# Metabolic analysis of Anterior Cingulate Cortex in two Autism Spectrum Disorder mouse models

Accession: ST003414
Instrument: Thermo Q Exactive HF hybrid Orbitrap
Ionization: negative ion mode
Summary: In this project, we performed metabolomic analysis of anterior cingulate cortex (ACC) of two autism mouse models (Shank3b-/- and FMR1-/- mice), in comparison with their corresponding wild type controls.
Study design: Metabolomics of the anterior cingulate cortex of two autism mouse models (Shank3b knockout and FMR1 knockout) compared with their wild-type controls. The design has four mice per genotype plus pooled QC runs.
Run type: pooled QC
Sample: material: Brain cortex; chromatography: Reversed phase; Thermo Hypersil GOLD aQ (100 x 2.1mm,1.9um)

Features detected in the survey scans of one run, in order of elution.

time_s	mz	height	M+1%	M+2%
347	686.143	3.3e4	29	8
354	716.295	3.7e4	-	-
360	727.340	6.2e4	36	9
362	880.363	2.1e4	44	-
369	907.402	2.4e4	75	-
372	843.373	3.0e4	83	-
379	841.274	4.6e4	80	-
383	795.876	2.6e4	79	-
386	686.143	4.5e4	27	10
389	515.203	2.9e4	52	-
391	555.279	3.4e4	27	7
394	841.274	3.6e4	74	-
397	582.192	9.4e4	26	11
397	688.317	2.3e4	33	13
398	757.826	2.4e4	82	-
400	807.366	1.4e5	42	12
407	757.827	5.0e4	88	-
410	827.273	2.8e4	15	-
410	826.269	7.5e4	69	-
411	856.279	2.2e4	85	-
411	692.339	1.1e5	37	9
412	579.251	3.1e4	57	-
414	507.743	2.3e4	26	-
421	768.527	2.4e4	-	-
422	813.734	2.6e4	-	-
422	864.782	2.5e4	-	-
422	864.719	2.1e4	-	-
424	826.269	5.0e4	69	-
424	757.336	3.1e4	33	-
425	563.296	3.2e4	30	8
425	757.837	2.7e4	21	-
426	841.275	3.0e4	35	-
427	841.776	2.2e4	22	-
429	528.055	2.2e4	-	-
429	841.070	3.0e4	42	-
429	900.093	2.8e4	84	66
430	806.134	3.0e4	-	-
430	644.328	2.6e4	32	10
431	840.424	3.7e4	44	-
438	977.041	3.0e4	139	-
442	880.406	3.3e4	83	-
450	807.362	3.2e4	86	-
451	951.799	2.2e4	27	-
451	841.029	2.1e4	16	28
451	764.444	2.2e4	44	16
456	843.388	2.2e4	79	-
457	930.123	2.2e4	-	-
457	509.274	7.4e4	25	5
458	807.362	4.6e4	83	-
458	862.280	1.2e5	73	-
459	892.291	4.6e4	79	-
459	742.348	3.6e4	115	-
459	863.283	4.5e4	16	-
461	994.164	2.6e4	139	-
462	933.962	3.7e4	-	-
462	934.463	3.3e4	59	-
464	795.355	3.1e4	135	-
465	781.841	6.1e4	76	-
469	676.016	2.3e4	-	-
469	946.826	2.8e4	-	-
470	789.021	2.3e4	71	-
470	676.303	2.7e4	-	-
470	947.027	3.6e4	12	-
470	947.227	2.5e4	8	-
470	788.854	2.3e4	128	-
470	676.446	2.3e4	-	-
471	676.160	2.9e4	-	-
471	990.983	6.0e4	95	-
475	698.386	5.2e4	37	9
476	806.871	4.9e4	75	-
477	920.727	3.2e4	151	-
480	599.288	1.6e5	59	-
482	892.959	3.4e4	87	-
484	882.944	2.4e4	89	-
486	943.750	3.7e4	-	-
486	944.084	4.9e4	92	-
488	506.263	4.1e4	29	-
488	773.408	6.4e4	81	-
488	1002.712	3.4e4	132	-
489	1003.713	3.0e4	16	-
495	889.405	1.0e5	92	-
496	523.242	4.4e4	31	6
499	564.285	2.0e5	61	-
500	680.849	4.2e4	75	-
500	829.212	8.1e4	5	-
500	711.182	2.1e4	-	-
501	995.256	1.0e5	12	-
501	995.456	9.0e4	7	-
501	710.752	8.0e4	-	-
501	710.466	6.8e4	-	-
501	995.657	5.9e4	-	-
501	710.895	5.9e4	-	-
501	829.045	5.8e4	124	-
501	829.546	5.5e4	-	-
501	711.039	3.8e4	-	-
501	710.323	2.7e4	46	-
501	828.878	2.2e4	-	-
501	710.609	8.8e4	-	-
501	995.857	3.9e4	-	-
501	994.855	2.6e4	-	-
501	995.056	7.5e4	29	-
505	993.017	5.0e4	99	-
508	516.269	6.2e4	26	-
508	994.857	2.3e4	-	-
510	746.994	3.1e4	16	-
510	614.353	3.8e4	33	9
511	746.660	2.4e4	43	-
512	792.346	3.1e4	132	-
515	953.452	3.2e4	100	-
516	900.385	2.6e4	123	-
517	817.881	4.3e4	87	-
519	746.332	3.7e4	101	-
522	793.682	2.3e4	-	-
522	793.016	8.1e4	9	-
522	793.349	4.3e4	9	-
526	792.352	1.5e5	81	-
527	792.018	1.2e5	-	-
528	954.471	1.3e5	142	-
529	878.451	5.5e4	99	-
529	997.170	1.1e5	165	-
530	998.841	2.4e4	-	-
530	960.954	2.2e4	98	-
530	998.507	5.0e4	-	-
533	872.413	3.5e4	-	-
533	930.508	2.3e4	-	-
533	872.079	2.7e4	-	-
533	826.179	2.6e4	-	-
533	930.574	2.6e4	-	-
533	923.436	2.2e4	-	-
536	868.770	2.1e4	60	-
536	909.934	5.6e4	-	-
536	685.337	4.7e4	33	-
536	849.137	4.6e4	-	-
536	910.005	3.9e4	-	-
537	909.862	4.0e4	-	-
537	979.928	3.9e4	-	-
537	980.083	3.3e4	-	-
537	849.270	3.2e4	-	-
537	909.647	2.6e4	-	-
537	849.337	2.4e4	-	-
537	849.204	3.8e4	-	-
537	979.851	3.8e4	-	-
537	708.208	8.1e4	-	-
537	980.005	3.3e4	-	-
537	869.104	2.5e4	96	-
537	992.095	2.5e5	-	-
537	825.910	1.2e5	133	-
537	707.779	8.6e4	7	-
537	708.352	5.3e4	-	-
537	910.076	4.1e4	-	-
537	849.004	3.3e4	-	-
538	991.093	1.7e5	-	-
538	708.065	1.1e5	-	-
538	909.790	4.9e4	-	-
538	849.070	4.3e4	117	-
538	707.636	3.3e4	56	-
538	979.775	2.9e4	-	-
538	848.938	2.6e4	-	-
538	708.495	2.5e4	-	-
538	909.718	3.9e4	-	-
538	848.869	2.2e4	-	-
538	826.077	1.5e5	74	-
538	707.922	1.2e5	-	-
538	825.743	5.3e4	80	-
538	826.912	2.3e4	-	-
538	619.431	2.1e4	-	-
540	954.150	2.4e4	-	-
541	888.062	2.1e4	141	-
541	551.220	3.7e4	-	-
543	948.279	6.4e4	-	-
543	948.680	4.9e4	-	-
543	947.875	3.3e4	81	-
543	790.065	3.1e4	-	-
544	948.481	6.1e4	-	-
544	948.078	4.7e4	28	-
544	789.898	2.8e4	87	-
544	859.051	2.2e4	-	-
544	859.719	2.2e4	-	-
545	901.449	2.6e4	146	-
545	870.661	2.2e4	-	-
545	859.386	2.9e4	-	-
545	583.282	6.2e4	39	13
545	1009.995	3.2e4	-	-
545	511.351	5.2e4	-	-
546	818.167	2.2e4	-	-
546	870.698	2.2e4	-	-
546	870.591	2.7e4	-	-
547	817.917	2.2e4	-	-
547	660.305	3.6e4	37	-
547	565.235	2.7e4	32	-
548	867.808	2.5e4	-	-
549	867.770	2.5e4	-	-
549	934.681	2.2e4	-	-
550	867.735	2.2e4	-	-
550	867.843	2.7e4	-	-
550	954.434	2.5e4	51	-
551	889.067	4.6e4	-	-
551	899.949	2.3e4	-	-
551	888.400	1.3e5	-	-
551	888.734	8.6e4	-	-
